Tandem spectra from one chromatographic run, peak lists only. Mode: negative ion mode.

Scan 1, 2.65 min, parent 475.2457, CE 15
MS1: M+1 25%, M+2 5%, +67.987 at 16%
           peak_mz Relative intensity
          475.2451                100
          429.2064                  6
          377.0245                  4
          351.0826                  6
          324.0562                  6
          287.1115                  8
          286.1057                  4
          263.0200                  4
          242.0098                  5
          212.0479                  4
          211.1012                  4
          193.0460                  7
          155.0614                  5
          108.0574                  4

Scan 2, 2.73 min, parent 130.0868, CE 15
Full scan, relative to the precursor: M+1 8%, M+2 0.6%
           peak_mz Relative intensity
           90.1136                100

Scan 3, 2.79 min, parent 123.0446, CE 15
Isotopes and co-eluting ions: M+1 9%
           peak_mz Relative intensity
          123.0428                100
          122.0356                 41

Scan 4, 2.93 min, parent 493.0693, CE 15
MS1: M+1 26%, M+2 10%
           peak_mz Relative intensity
          317.0679                 10
          311.0570                 10
          299.1217                 11
          297.1073                 10
          270.0316                 11
          262.0143                  8
          202.0478                 10
          188.0122                 11
          187.0062                100
          148.0159                 12
          125.0273                 18
          119.0523                 11
          107.0498                 23
          101.0262                 12

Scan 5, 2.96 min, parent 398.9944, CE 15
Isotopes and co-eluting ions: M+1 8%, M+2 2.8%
           peak_mz Relative intensity
          341.1599                  4
          245.1115                  4
          189.0122                 10
          189.0026                 50
          188.0128                 14
          188.0081                 40
          187.0064                100
          164.1175                  4
          163.1143                  4
          113.0260                  4
          113.0223                  5
          108.0539                 13
          107.0501                 48
          100.9347                  4

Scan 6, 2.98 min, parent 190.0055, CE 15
           peak_mz Relative intensity
          190.0018                  9
          176.0130                  7
          176.0078                 21
          150.0525                 23
          149.0599                 22
          144.0652                  9
          109.0552                 38
          108.0536                 36
          107.0506                100
          105.0336                 21
           93.0342                 16
           67.0187                  8

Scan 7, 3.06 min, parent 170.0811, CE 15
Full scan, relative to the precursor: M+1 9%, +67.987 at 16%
           peak_mz Relative intensity
          109.3679                100

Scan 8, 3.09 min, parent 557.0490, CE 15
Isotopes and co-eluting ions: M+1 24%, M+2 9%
           peak_mz Relative intensity
          557.0498                  9
          478.0969                 10
          477.0930                 25
          382.0257                 13
          381.0214                 71
          302.0710                 18
          301.0673                100
          286.0448                  6
          257.0801                  4
          254.9778                  5
          242.0549                  5
          175.0225                  4
          164.0101                  6
          113.0240                  9

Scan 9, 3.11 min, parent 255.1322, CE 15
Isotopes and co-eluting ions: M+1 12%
           peak_mz Relative intensity
          213.1576                 75
          210.0477                 86
          207.0627                 64
          193.1184                 81
          187.0015                 61
          175.0726                 69
          175.0410                 67
          169.0281                 53
          167.9199                 61
          145.0626                 53
          137.0937                 64
          133.0277                 89
          107.0483                 49
          103.0565                100

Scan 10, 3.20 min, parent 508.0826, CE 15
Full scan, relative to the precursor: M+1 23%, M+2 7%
           peak_mz Relative intensity
          439.1584                 24
          405.0238                 22
          381.0228                100
          373.8295                 18
          371.1295                 18
          353.1009                 19
          239.0883                 58
          234.0765                 18
          193.0827                 32
          156.9604                 19
          149.0580                 21
          140.0823                 18
          112.9846                 18
           85.0288                 33

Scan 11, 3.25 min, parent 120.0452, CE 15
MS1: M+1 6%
           peak_mz Relative intensity
           95.0503                100

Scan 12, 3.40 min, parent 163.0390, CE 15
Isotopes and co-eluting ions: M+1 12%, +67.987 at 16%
           peak_mz Relative intensity
          147.9017                100

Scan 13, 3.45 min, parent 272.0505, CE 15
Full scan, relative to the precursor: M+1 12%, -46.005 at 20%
           peak_mz Relative intensity
          228.8891                 41
          205.0698                 59
          204.0670                100
          193.0832                 66
          188.0094                 68
          183.0537                 66
          168.8625                 66
          168.2127                 43
          165.1257                 75
          158.0610                100
          139.9086                 43
          130.0659                 52
          107.0136                 86
          102.9468                 41

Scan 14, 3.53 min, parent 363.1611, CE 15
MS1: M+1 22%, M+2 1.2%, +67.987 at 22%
           peak_mz Relative intensity
          344.1458                 37
          307.0258                 80
          286.1095                 93
          248.9057                100
          229.1486                 53
          217.1187                 38
          209.0108                 88
          205.0180                 74
          178.0467                 33
          164.8717                 33
          156.1062                 38
          145.0311                 45
          127.0413                 78
          123.0769                 35

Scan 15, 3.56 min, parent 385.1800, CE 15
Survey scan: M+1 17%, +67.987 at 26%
           peak_mz Relative intensity
          303.8419                100
          295.8573                 48
          250.8934                 54
          248.0926                 95
          247.8132                 67
          245.1144                 49
          243.9635                 48
          243.8768                 67
          225.8684                 57
          213.1508                 51
          165.0912                 81
          158.0181                 62
          129.0182                 60
          113.0210                 70

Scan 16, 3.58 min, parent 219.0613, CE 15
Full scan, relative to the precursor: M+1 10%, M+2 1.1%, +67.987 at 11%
           peak_mz Relative intensity
          219.0648                 33
          219.0583                 31
          172.0362                 31
          162.0297                 26
          148.0433                 26
          147.1742                 47
          147.0423                100
          123.9998                 34
          119.0490                 33
          109.0663                 38
          108.0460                 57
          103.0530                 26
           96.0072                 26

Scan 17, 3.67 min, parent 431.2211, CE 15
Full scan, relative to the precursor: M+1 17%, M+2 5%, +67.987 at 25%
           peak_mz Relative intensity
          431.2205                 86
          387.1993                 49
          387.1904                 48
          351.8149                 40
          307.0730                 60
          298.8039                 47
          297.1018                 46
          269.1379                 53
          207.0563                 51
          190.8772                 40
          113.0241                100
          103.0023                 37
           99.0082                 54
           85.0304                 63

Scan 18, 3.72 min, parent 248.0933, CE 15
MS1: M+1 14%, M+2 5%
           peak_mz Relative intensity
          248.0921                100
          233.8875                 34
          214.8018                 49
          207.9758                 48
          199.9386                 56
          167.1434                 39
          124.0104                 25
          106.9810                 34
           92.0483                 25

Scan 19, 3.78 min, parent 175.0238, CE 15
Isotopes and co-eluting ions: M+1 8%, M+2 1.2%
           peak_mz Relative intensity
           86.9781                100

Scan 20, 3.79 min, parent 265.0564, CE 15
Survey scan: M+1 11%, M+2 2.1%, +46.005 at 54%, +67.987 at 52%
           peak_mz Relative intensity
          247.0945                 68
          223.1412                 98
          219.0596                 41
          207.1368                 51
          200.8759                 37
          191.0745                 46
          176.9959                 66
          161.0582                 73
          142.0645                 37
          137.9906                 80
          127.9187                 54
          123.0571                100
          117.0323                 44
          112.9846                 46

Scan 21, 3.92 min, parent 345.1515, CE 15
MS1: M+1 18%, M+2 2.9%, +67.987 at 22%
           peak_mz Relative intensity
          300.0479                 50
          281.0447                 73
          259.9062                 77
          233.1121                 50
          231.1853                 57
          215.0443                 50
          174.0890                 57
          169.1264                 60
          151.0724                 77
          146.9410                 60
          135.0806                 93
          124.0096                 77
          115.0394                 77
           75.0074                100

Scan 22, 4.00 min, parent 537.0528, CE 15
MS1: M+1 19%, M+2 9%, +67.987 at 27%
           peak_mz Relative intensity
          492.0569                 49
          470.0693                 28
          469.0716                 88
          378.8282                 22
          364.1740                 52
          350.0136                 30
          349.0148                100
          334.8603                 23
          271.0621                 36
          271.0539                 33
          244.0844                 24
          174.0322                 28
          151.0037                 45
          119.0491                 41

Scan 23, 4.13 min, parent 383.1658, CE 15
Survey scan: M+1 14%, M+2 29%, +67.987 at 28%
           peak_mz Relative intensity
          356.1570                 27
          355.1526                100
          351.7631                 11
          113.0265                  7
           96.9605                 11
           79.9580                  3
           72.9935                  3

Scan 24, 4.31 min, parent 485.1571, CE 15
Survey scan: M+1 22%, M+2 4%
           peak_mz Relative intensity
          485.1588                 34
          309.1314                 32
          265.1406                 31
          250.1183                 66
          235.0955                100
          233.1153                 50
          218.0920                 30
          200.0820                 13
          182.0566                 16
          180.0431                 30
          167.0340                 29
          152.0114                 11
          113.0225                 29
           85.0293                 21

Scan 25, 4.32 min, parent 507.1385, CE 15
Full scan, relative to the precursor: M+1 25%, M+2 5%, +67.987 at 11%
           peak_mz Relative intensity
          507.1415                100
          441.1788                 27
          391.8288                 22
          381.0245                 21
          332.1149                 23
          331.1135                 63
          317.0898                 14
          316.0872                 37
          301.0656                 63
          300.0619                 17
          237.1226                 86
          113.9882                 15
          108.1010                 14
          101.9400                 18

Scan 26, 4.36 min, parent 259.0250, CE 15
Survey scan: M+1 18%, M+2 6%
           peak_mz Relative intensity
          259.0235                 12
          225.8666                  8
          180.0724                 11
          179.0701                100
          167.9157                  6
          165.8984                  5
          150.8917                  3
          145.0579                  3
          136.0849                  9
          135.0872                  8
          135.0800                 43
          134.1410                  5
          131.8945                 14
          101.0239                  5

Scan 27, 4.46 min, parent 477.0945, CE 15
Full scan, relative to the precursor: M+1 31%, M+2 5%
           peak_mz Relative intensity
          395.2314                 12
          337.1100                 11
          301.0687                100
          301.0560                 13
          285.0979                 11
          221.1116                 19
          177.1295                 12
          177.0178                 14
          160.0110                 12
          151.0034                 34
          150.0677                 17
          150.0573                 15
          107.0143                 21
           75.0088                 13

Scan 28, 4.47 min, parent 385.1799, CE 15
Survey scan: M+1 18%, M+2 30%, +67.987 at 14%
           peak_mz Relative intensity
          385.1794                 80
          343.0702                 55
          317.3151                 59
          244.8759                 24
          235.0957                100
          225.8688                 36
          225.8612                 41
          209.1183                 35
          206.0613                 23
          195.0597                 24
          191.0703                 33
          171.0320                 25
          151.1146                 24
          140.1081                 23

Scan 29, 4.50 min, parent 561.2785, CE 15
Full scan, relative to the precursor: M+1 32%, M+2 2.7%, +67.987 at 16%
           peak_mz Relative intensity
          561.2798                 20
          270.1499                 16
          269.1472                100
          251.1365                  8
          225.1585                  4
          207.1491                 16
          145.0611                 19
          128.0360                  3
          127.0507                 15
          109.0420                  7

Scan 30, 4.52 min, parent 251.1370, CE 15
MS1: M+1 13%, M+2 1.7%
           peak_mz Relative intensity
          207.8671                100

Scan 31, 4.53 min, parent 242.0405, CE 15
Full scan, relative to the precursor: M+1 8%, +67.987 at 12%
           peak_mz Relative intensity
          207.0988                100
          162.0532                 63

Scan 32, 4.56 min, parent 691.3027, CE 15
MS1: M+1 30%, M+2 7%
           peak_mz Relative intensity
          346.1536                 15
          345.1502                100

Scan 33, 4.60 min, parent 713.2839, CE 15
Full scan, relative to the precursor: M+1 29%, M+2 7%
           peak_mz Relative intensity
          713.2844                100
          347.1559                  3
          346.1534                 17
          345.1501                 85
          113.0243                  3

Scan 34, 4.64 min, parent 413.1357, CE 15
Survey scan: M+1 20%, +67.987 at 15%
           peak_mz Relative intensity
          347.1693                  7
          347.1567                  9
          346.1574                 13
          345.1502                100
          337.8682                  6
          113.0232                  5
           55.0176                  3

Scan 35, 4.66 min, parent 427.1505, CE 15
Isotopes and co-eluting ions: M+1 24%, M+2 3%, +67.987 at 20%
           peak_mz Relative intensity
          383.1564                100
          383.0919                 89
          345.1521                 78
          272.0118                 57
          253.1761                 73
          213.1288                 96
          175.0294                 60
          164.0855                 71
          154.9968                 64
          141.0903                 55
          132.1131                 74
           96.9627                 80
           71.0136                 78
           68.9991                 64

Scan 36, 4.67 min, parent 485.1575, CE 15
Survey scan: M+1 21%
           peak_mz Relative intensity
          421.7968                 48
          404.0969                 95
          389.0788                100
          388.0757                 43
          346.1477                 48
          266.1452                 44
          265.1425                 51
          250.1196                 83
          250.1149                 49
          219.0970                 49
          189.9008                 46
          116.9293                 84
          114.9355                 43
           71.0136                 56

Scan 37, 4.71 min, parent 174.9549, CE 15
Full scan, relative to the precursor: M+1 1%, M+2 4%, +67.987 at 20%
           peak_mz Relative intensity
          159.8922                 62
          146.9585                 85
          135.0441                 62
          115.9361                100

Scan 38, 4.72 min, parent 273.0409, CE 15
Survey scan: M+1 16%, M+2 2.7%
           peak_mz Relative intensity
          193.0866                 16
          179.0656                  5
          178.0627                 50
          164.0431                  8
          163.0390                100
          148.0517                  6
          135.0444                 39

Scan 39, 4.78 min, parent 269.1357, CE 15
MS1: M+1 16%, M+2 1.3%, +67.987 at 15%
           peak_mz Relative intensity
          267.0948                  6
          227.1568                  6
          209.2402                  4
          209.1518                  5
          193.0861                 20
          191.0708                  6
          178.0626                 64
          163.0387                 91
          150.0329                  4
          145.0598                  7
          135.0439                100
          121.0654                  3
          109.0292                 10
           83.0498                  6

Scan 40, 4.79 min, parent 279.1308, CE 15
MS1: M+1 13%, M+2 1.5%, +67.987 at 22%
           peak_mz Relative intensity
          245.0603                 61
          235.1322                 43
          235.0384                 29
          225.8676                 21
          217.9667                 22
          207.8605                 32
          176.1162                 19
          149.9290                 26
          143.8987                 19
          126.9944                100
          117.0330                 45

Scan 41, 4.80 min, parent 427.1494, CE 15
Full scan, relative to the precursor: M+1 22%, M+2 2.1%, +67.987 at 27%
           peak_mz Relative intensity
          384.3290                 12
          383.0875                  8
          346.1677                 10
          345.1506                100
          251.1585                 11
          243.0736                  8
          224.9375                 11
          168.9796                 13
          151.1105                 11
          122.9743                 11
          115.0021                  8
          113.0239                 25
           96.9603                 11
           85.0294                 11

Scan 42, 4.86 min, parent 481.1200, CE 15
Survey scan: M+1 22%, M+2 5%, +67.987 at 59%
           peak_mz Relative intensity
          413.1335                 18
          367.1318                  6
          347.1565                  3
          346.1543                 21
          345.1498                100
          116.9286                  4
          113.0238                  4

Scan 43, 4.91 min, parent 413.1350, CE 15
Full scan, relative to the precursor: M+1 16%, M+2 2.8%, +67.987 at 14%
           peak_mz Relative intensity
          345.1487                100
          330.0992                 22
          271.0546                 13
          263.1206                 14
          248.1013                 24
          232.0729                 11
          205.0808                 11
          204.0418                 14
          188.0807                 14
          187.0076                 12
          181.0850                 12
          113.0219                 32
           95.0159                 10
           79.9564                 17

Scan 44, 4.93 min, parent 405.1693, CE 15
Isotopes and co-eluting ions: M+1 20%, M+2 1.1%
           peak_mz Relative intensity
          360.9254                 45
          345.1538                 43
          339.1953                 39
          308.1098                100
          301.1395                 59
          252.8456                 41
          230.9086                 43
          229.1406                 37
          200.8731                 59
          195.0123                 53
          170.1524                 45
          136.1259                 35
          128.0466                 84
           80.9657                 47

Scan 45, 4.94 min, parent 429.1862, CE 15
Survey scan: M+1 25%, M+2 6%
           peak_mz Relative intensity
          429.1884                100
          382.2196                  8
          257.1751                 17
          236.1293                  8
          230.1253                  8
          172.9513                  9
          166.0146                  8
          160.9748                  7
          158.9783                  7
          126.9508                 10
          113.0264                  7
           96.9588                 11
           85.0286                  9
           75.0241                 21

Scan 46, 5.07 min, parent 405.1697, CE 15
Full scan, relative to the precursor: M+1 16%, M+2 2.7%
           peak_mz Relative intensity
          405.1678                 41
          359.1805                100
          342.1793                 29
          341.1668                 53
          283.1660                 39
          258.1127                 78
          252.9577                 33
          225.1255                 29
          217.0116                 31
          216.0881                 36
          187.1067                 28
          165.1847                 38
          158.9287                 28
          128.0366                 34

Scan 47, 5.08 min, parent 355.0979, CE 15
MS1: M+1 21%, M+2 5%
           peak_mz Relative intensity
          312.0380                 48
          298.0594                 60
          283.0211                 68
          274.8973                 82
          220.0169                 56
          208.7633                 78
          206.8449                 88
          204.8355                 50
          198.9781                 80
          193.0807                 98
          158.0354                 72
          153.9144                 46
          150.9132                 58
          149.9062                100

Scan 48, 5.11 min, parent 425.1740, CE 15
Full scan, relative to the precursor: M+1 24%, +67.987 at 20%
           peak_mz Relative intensity
          425.1739                 20
          264.1294                 10
          263.1261                 49
          262.1180                  6
          220.1407                 14
          219.1367                100
          218.1289                 12
          151.0768                  4
          150.0666                  8
          149.0604                 18
          136.0527                  5

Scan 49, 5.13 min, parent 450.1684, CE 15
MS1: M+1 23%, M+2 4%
           peak_mz Relative intensity
          450.1702                 23
          404.0507                  8
          275.1460                 14
          274.1416                100
          180.9233                  6
          175.0248                 10
          152.1053                 31
          137.0952                  9
          122.0356                 11
          121.0298                  9
          113.0227                  7
           89.0254                  7
           85.0312                 10
           73.0302                  7

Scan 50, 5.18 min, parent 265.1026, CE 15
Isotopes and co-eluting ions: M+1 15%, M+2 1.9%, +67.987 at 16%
           peak_mz Relative intensity
          247.8138                 30
          240.0425                 35
          225.0191                 44
          221.1108                 35
          210.2442                 37
          197.1162                 59
          185.8817                 57
          183.0744                100
          165.0516                 78
          157.0300                 33
          136.0468                 56
          123.0836                 33
          119.0493                 37

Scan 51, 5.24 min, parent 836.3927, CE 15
           peak_mz Relative intensity
          714.1396                 48
          640.9570                 56
          615.7984                 60
          565.2726                100
          527.0228                 54
          499.0822                 77
          464.9532                 58
          431.8855                 69
          420.1869                 73
          416.0710                 69
          403.7902                 75
          396.9895                 48
          382.0357                 60
          323.0443                 52

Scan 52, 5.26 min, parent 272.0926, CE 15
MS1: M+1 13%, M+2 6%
           peak_mz Relative intensity
          272.0961                 59
          272.0891                100
          226.8738                 22
          220.1418                 22
          211.1328                 12
          209.1384                 17
          204.0333                 96
          176.1067                 12
          166.8626                  8
          159.0430                  8
          143.0496                  8
          135.0466                 15
          119.0511                  7
           99.9253                 10

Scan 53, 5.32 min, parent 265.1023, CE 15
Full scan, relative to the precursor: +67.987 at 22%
           peak_mz Relative intensity
          225.0544                 26
          207.0975                100
          185.0696                 31
          169.0466                 28
          156.9357                 28
          156.8933                 34
          156.1015                 28
          151.1135                 28
          147.8911                 53

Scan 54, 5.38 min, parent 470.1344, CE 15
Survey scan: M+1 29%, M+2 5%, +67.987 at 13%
           peak_mz Relative intensity
          470.1351                 98
          311.0497                 21
          303.0905                 32
          278.3043                 23
          272.1249                100
          271.1183                 30
          270.1484                 21
          260.9882                 17
          244.8873                 25
          187.0070                 21
          159.0258                 25
          156.9250                 21
          116.9261                 18
          101.9962                 18

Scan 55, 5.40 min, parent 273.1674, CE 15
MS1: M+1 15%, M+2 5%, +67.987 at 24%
           peak_mz Relative intensity
          230.8691                 96
          223.0851                 40
          210.8680                 30
          193.0851                 98
          168.9815                 62
          166.8650                 40
          164.0493                100
          163.0399                 34
          162.0318                 64
          147.0391                 49
          136.9359                 32
          135.0468                 83

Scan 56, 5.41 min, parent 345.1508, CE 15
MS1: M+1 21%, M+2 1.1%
           peak_mz Relative intensity
          269.0434                 65
          234.9121                 83
          227.0795                 91
          211.1719                100
          168.8886                 65
          162.9574                 70
          152.9872                 61
          149.0628                100
          146.9406                100
          138.0336                100

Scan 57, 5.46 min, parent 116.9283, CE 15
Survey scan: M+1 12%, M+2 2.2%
           peak_mz Relative intensity
          106.4702                 53
           92.1885                100

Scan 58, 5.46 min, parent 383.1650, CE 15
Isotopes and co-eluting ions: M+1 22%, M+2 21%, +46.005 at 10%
           peak_mz Relative intensity
          378.7363                 50
          272.8771                 43
          243.8797                100
          231.1697                 54
          225.8657                 76
          225.0460                 48
          209.1172                 43
          209.0841                 85
          209.0766                 95
          187.1126                 80
          184.8735                 48
          161.0584                 61
          149.0618                 72
           79.9563                 50

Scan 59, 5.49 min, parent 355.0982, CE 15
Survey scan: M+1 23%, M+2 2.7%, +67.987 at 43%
           peak_mz Relative intensity
          267.1406                  6
          221.0771                 35
          221.0694                  9
          183.1006                 10
          180.0751                 13
          179.0701                100
          151.0040                  6
          137.0245                 13
          136.0167                 25
          113.0232                  6
           93.0350                 52
           92.0270                 24
           85.0305                  7
           84.0235                  5

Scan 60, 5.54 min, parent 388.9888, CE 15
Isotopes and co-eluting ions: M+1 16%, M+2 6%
           peak_mz Relative intensity
          388.9868                100
          309.0439                 28
          309.0351                 99
          285.0311                 28
          281.1000                 25
          220.1073                 38
          205.0477                 32
          161.0611                 24
          151.0021                 45
          146.9344                 26
          119.0834                 23
          102.9469                 28
          101.0041                 25
           65.0033                 42

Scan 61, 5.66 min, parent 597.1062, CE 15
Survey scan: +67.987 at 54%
           peak_mz Relative intensity
          529.1380                 19
          511.7848                 22
          463.1453                 18
          462.1378                 94
          461.1416                 49
          461.1281                100
          461.1039                 21
          377.0611                 22
          350.0949                 28
          283.2630                 20
          263.0944                 20
          230.9613                 20
          183.8731                 24
          158.9798                 25

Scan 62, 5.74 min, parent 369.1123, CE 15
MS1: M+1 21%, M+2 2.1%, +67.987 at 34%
           peak_mz Relative intensity
          236.9592                  5
          224.8750                 10
          193.0861                 45
          178.0632                 45
          172.9941                  7
          170.0386                  5
          164.0432                 25
          163.0388                100
          149.9882                  7
          145.9301                  5
          135.0490                  6
          135.0437                 43
           86.0344                  5
           85.0302                 10

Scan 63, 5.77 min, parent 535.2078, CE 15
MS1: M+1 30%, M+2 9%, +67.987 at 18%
           peak_mz Relative intensity
          535.2069                100
          466.1602                  7
          384.1668                  9
          368.0735                  7
          362.1877                  6
          362.0472                  7
          360.8197                  7
          360.1803                  9
          327.1527                  9
          212.9536                  7
          209.8735                  8
          184.0373                  9
          184.0043                  9
          113.0229                  8

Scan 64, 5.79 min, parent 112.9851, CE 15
           peak_mz Relative intensity
           99.9257                100
           68.6764                 61
           64.8483                 24

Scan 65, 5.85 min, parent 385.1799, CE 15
           peak_mz Relative intensity
          305.1336                 99
          303.8415                100
          253.1033                 54
          229.8901                 80
          207.8589                 93
          207.0979                 59
          206.8976                 56
          193.1225                 64
          116.9273                 51
          114.0278                 85
          113.0232                 82
           97.0599                 54
           85.0313                 58
           72.0183                 74

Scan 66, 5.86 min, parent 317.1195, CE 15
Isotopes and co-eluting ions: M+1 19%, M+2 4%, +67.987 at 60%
           peak_mz Relative intensity
          287.1449                 70
          273.0931                 68
          271.9651                 66
          241.0445                 48
          240.9981                 48
          226.8733                 68
          210.8819                 43
          209.0728                 50
          177.1265                 52
          171.0853                 64
          157.1221                 82
          152.9147                 43
          143.0731                 43
          112.9845                100

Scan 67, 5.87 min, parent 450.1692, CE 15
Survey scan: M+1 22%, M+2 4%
           peak_mz Relative intensity
          406.0001                  8
          405.0037                 11
          404.0074                 47
          403.0026                100
          383.1472                  5
          324.0532                 25
          323.0486                 42
          309.0309                 15
          308.0256                 40
          285.0343                 10
          241.0484                  5
          151.0024                 24
          107.0125                  7
           83.0148                  6

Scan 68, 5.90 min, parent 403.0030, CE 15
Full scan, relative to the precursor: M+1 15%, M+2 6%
           peak_mz Relative intensity
          403.0030                 95
          324.0509                 15
          323.0489                100
          309.0282                 10
          308.0251                 43
          299.0498                  4
          285.0366                 19
          265.0065                  8
          264.0005                  4
          241.0481                  5
          222.9985                  7
          152.0078                  6
          151.0029                 44
          107.0131                  9

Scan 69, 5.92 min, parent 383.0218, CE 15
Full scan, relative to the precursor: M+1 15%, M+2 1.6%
           peak_mz Relative intensity
          383.0236                 31
          303.0741                 43
          302.0701                100
          301.0672                 73
          286.0407                 11
          242.0563                 12
          199.0387                 14
          175.0349                 10
          174.0317                 11
          164.0086                 18
          152.0062                  9
          151.0019                  9
          134.0366                 12
          108.0207                  9

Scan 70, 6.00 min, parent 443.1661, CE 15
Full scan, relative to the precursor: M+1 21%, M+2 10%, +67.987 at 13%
           peak_mz Relative intensity
          429.0416                 73
          403.2249                 56
          378.4631                 54
          359.9775                 42
          347.1679                 42
          321.0422                 68
          316.0432                100
          314.8965                 51
          281.1887                 99
          269.1739                 51
          269.1392                 54
          266.1135                 42
          135.1174                 51
           87.0086                 99

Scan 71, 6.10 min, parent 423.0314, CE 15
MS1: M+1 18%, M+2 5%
           peak_mz Relative intensity
          396.1769                  4
          344.0811                 23
          343.0774                100
          329.0559                  4
          328.0526                 13
          314.0339                 11
          313.0310                 66
          286.0424                  4
          285.0369                 27
          284.0268                  4
          270.0137                  8
          257.0417                  3
          242.0209                  5
          133.0291                  4

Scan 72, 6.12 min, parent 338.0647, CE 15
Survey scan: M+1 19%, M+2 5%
           peak_mz Relative intensity
          338.0648                 15
          262.1386                  4
          259.1153                 21
          258.1118                100
          217.1215                  4
          198.0695                  4
          187.0425                  8
          161.0620                  8
          160.0469                  4
          159.0431                 29
          158.0380                  5
          116.0044                  4
          114.0280                  4
           85.0303                  5

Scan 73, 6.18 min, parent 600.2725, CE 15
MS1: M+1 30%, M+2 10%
           peak_mz Relative intensity
          600.2725                100
          570.7933                  1
          541.2407                  1
          518.2712                  1
          446.9902                  1
          427.1619                  1
          400.1565                  1
          384.1584                  1
          338.2090                  1
          265.1769                  1
          223.0946                 12
          201.0859                  1
          158.8022                  1
           96.9602                  3

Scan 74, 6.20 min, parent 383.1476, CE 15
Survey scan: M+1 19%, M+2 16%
           peak_mz Relative intensity
          383.1475                100
          288.0974                  1
           98.9557                  2
           96.9600                 34
           79.9575                  2

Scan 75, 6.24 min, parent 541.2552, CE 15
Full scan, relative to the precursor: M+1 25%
           peak_mz Relative intensity
          541.2547                100
          336.2227                  1
          335.2188                  2
          275.2000                  2
          247.1695                  1
          115.0037                  1
          113.0246                  2
           85.0297                  1
           75.0085                  1

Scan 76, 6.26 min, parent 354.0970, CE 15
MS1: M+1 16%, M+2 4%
           peak_mz Relative intensity
          354.0968                 22
          277.1422                 17
          274.1424                 28
          243.0307                 43
          234.1549                 10
          233.1524                100
          218.1294                 11
          218.0806                 24
          174.0907                 12
          163.0754                 91
          152.1064                 12
          150.0682                 23
           80.9644                  8
           79.9573                 28

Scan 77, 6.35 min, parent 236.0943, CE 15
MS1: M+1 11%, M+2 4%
           peak_mz Relative intensity
          186.8101                 30
          171.1039                100
          166.0104                 26
          149.9044                 29
          147.9022                 29
          108.0225                 35
          102.9486                 33
          101.9381                 32

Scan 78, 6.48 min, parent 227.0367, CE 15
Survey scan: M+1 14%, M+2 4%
           peak_mz Relative intensity
          200.0687                 42
          194.0992                 38
          167.1449                 35
          165.1264                 33
          151.0752                 83
          151.0003                 49
          147.0813                100
          140.9304                 28
          138.9347                 35
          131.0550                 33
          127.1167                 30
          109.0669                 36
          109.0308                 69
          108.9344                 33

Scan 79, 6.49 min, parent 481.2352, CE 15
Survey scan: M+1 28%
           peak_mz Relative intensity
          481.2339                100
          435.1571                  7
          415.2245                 13
          413.2145                 10
          413.1942                 10
          356.0768                  9
          344.1367                  7
          319.1873                  7
          309.1711                 21
          140.9610                  7
          117.9267                 14
          116.9273                 54
          113.0239                 10
           85.0289                 10

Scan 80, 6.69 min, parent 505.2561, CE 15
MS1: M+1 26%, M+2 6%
           peak_mz Relative intensity
          505.2568                100
          463.2234                 20
          461.2091                 13
          443.2601                  9
          345.1604                  9
          331.1864                 40
          330.2329                  9
          329.2298                 43
          265.1414                  9
          257.1920                 10
          216.1845                  9
          113.0237                 45
           85.0287                 26
           72.9927                 11

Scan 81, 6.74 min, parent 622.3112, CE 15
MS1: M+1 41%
           peak_mz Relative intensity
          622.3113                100
          565.2370                 28
          526.2364                 28
          475.4489                 24
          448.3010                 48
          447.2828                 30
          446.2847                 80
          446.2758                 21
          427.2216                 29
          399.1577                 25
          149.0578                 31
          123.0816                 39
          120.9920                 26
           95.0186                 20

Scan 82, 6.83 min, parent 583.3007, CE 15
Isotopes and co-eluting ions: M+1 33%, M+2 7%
           peak_mz Relative intensity
          583.2989                 56
          537.1209                 32
          516.2877                 78
          503.1855                 34
          465.2752                 63
          464.2896                 48
          464.2770                100
          448.2990                 51
          395.0633                 43
          376.2561                 32
          224.1812                 33
          174.9535                 45
          157.0140                 30
          113.9769                 35

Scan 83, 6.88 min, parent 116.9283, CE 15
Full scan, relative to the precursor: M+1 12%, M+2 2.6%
           peak_mz Relative intensity
          116.9276                 90
          100.9263                100
           99.9261                 93
           85.5947                 28

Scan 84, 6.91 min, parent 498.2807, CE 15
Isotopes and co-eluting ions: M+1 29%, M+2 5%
           peak_mz Relative intensity
          498.2809                100
          481.2841                  1
          475.9911                  1
          455.2544                  1
          388.0032                  1
          124.0089                  2

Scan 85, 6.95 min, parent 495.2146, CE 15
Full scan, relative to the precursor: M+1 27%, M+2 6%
           peak_mz Relative intensity
          495.2172                 40
          491.9416                 26
          487.2163                 27
          369.2647                 42
          321.1715                 59
          319.1889                 42
          298.1393                 32
          259.1724                 44
          195.0493                 29
          175.0235                 51
          165.0547                 45
          150.0684                 33
          113.0236                100
           85.0300                 48

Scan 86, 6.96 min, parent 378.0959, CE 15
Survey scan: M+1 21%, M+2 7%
           peak_mz Relative intensity
          359.9329                 10
          334.1458                  8
          298.1396                100
          284.1409                  8
          256.1318                  8
          223.1368                  9
          202.0216                  8
          185.0596                 17
          179.1258                  8
          176.0259                  8
          162.0670                  8
          161.1332                  8
          135.0423                  8
          124.0194                 11

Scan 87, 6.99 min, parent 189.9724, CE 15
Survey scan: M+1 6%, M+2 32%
           peak_mz Relative intensity
          189.9709                100
          149.0984                 33
          128.0103                 58
          126.0116                 53
          111.0089                 52

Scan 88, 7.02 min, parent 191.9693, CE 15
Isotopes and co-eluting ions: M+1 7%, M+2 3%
           peak_mz Relative intensity
          177.0757                 53
          176.8962                 89
          159.8883                 44
          126.0110                100
           74.0898                 47

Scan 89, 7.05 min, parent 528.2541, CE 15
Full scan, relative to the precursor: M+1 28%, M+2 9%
           peak_mz Relative intensity
          528.2538                 65
          450.3056                  5
          449.3029                 27
          448.2994                100
          404.3099                  3

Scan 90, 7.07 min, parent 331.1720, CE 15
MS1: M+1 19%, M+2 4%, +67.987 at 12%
           peak_mz Relative intensity
          331.1714                 57
          310.2060                 97
          287.2022                 40
          246.2140                 80
          245.1181                 82
          231.1372                 57
          231.0058                 45
          179.1408                 67
          169.1227                100
          166.1219                 52
          157.1254                 60
          153.0588                 67
          113.0228                 42
          104.9307                 74

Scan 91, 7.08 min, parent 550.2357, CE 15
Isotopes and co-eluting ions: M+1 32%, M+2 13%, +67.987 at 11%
           peak_mz Relative intensity
          550.2354                100
          506.2517                  1
          466.2403                  1
          465.2411                  1
          455.2267                  1
          454.2292                  1
          453.2250                  1
          453.2163                  1
          431.2948                  1
          430.2876                  1
          377.2651                  1
          118.9411                  1
          113.0226                  1
           96.9601                  5

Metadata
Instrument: Waters SYNAPT G2-S
